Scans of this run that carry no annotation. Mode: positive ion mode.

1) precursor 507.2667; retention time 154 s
Product m/z | norm. int.
---: | ---:
70.067 | 10
84.081 | 8
86.097 | 16
129.100 | 41
130.103 | 8
148.058 | 8
195.076 | 6
197.073 | 4
200.135 | 7
226.080 | 9
227.102 | 15
228.133 | 7
240.137 | 8
242.183 | 10
244.089 | 16
245.111 | 100
246.112 | 11
268.128 | 8
269.139 | 5
285.156 | 6
286.138 | 10
294.176 | 6
325.101 | 11
353.215 | 6
371.227 | 9
372.186 | 5
383.151 | 4
400.185 | 6
423.221 | 8
457.269 | 7
485.269 | 5

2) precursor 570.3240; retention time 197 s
Product m/z | norm. int.
---: | ---:
70.066 | 10
86.096 | 29
120.079 | 26
127.050 | 24
144.078 | 12
155.041 | 11
172.072 | 32
175.115 | 21
183.112 | 10
185.163 | 11
187.107 | 100
188.112 | 11
200.139 | 10
228.129 | 9
229.159 | 10
235.111 | 9
240.132 | 33
245.112 | 44
253.163 | 12
255.145 | 22
263.099 | 10
285.153 | 15
312.169 | 10
352.200 | 24
369.223 | 64
371.225 | 14
497.286 | 26
570.319 | 61

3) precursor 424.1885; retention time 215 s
Product m/z | norm. int.
---: | ---:
124.076 | 17
180.101 | 100
303.169 | 14

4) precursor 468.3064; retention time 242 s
Product m/z | norm. int.
---: | ---:
110.070 | 25
156.076 | 28
422.299 | 30
423.293 | 8
468.308 | 100

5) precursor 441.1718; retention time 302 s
Product m/z | norm. int.
---: | ---:
196.111 | 28
197.113 | 5
224.104 | 6
252.136 | 100
253.140 | 21

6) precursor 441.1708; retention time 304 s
Product m/z | norm. int.
---: | ---:
117.071 | 5
196.111 | 28
197.113 | 7
224.102 | 5
252.137 | 100
253.139 | 12

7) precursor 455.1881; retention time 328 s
Product m/z | norm. int.
---: | ---:
210.125 | 15
266.151 | 100
267.157 | 19
277.216 | 5

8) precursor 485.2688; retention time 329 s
Product m/z | norm. int.
---: | ---:
103.039 | 4
162.111 | 100
163.114 | 10
193.122 | 7
201.092 | 4
217.121 | 13
231.135 | 8
233.153 | 7
257.153 | 5
313.214 | 99
314.219 | 11
323.199 | 5
324.165 | 11
325.214 | 9
337.215 | 5
426.190 | 13
465.253 | 5

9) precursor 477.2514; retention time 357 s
Product m/z | norm. int.
---: | ---:
395.225 | 8
413.238 | 20
414.239 | 6
431.248 | 47
432.249 | 17
449.257 | 100
450.257 | 31
451.267 | 4
467.267 | 14
468.265 | 4

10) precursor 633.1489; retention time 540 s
Product m/z | norm. int.
---: | ---:
357.063 | 5
633.150 | 100

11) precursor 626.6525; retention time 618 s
Product m/z | norm. int.
---: | ---:
190.902 | 10
394.974 | 4
478.986 | 8
540.002 | 5
541.009 | 15
542.013 | 7
559.015 | 5
623.032 | 100
624.033 | 64
625.038 | 7

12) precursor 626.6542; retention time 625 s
Product m/z | norm. int.
---: | ---:
190.901 | 6
477.991 | 5
540.010 | 5
541.007 | 12
542.009 | 5
559.019 | 8
623.032 | 100
624.033 | 79
625.037 | 11

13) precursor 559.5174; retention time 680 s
Product m/z | norm. int.
---: | ---:
158.962 | 3
559.517 | 100

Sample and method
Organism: Homo sapiens
Mass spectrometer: impact
Study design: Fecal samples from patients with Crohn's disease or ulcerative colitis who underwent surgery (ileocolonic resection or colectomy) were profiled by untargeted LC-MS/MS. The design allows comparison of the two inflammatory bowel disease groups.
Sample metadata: treatment: surgery (ileocolonic resection or colectomy); material: feces; clinical group: Crohn's disease
Data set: SEED Grants - IBD Fecal
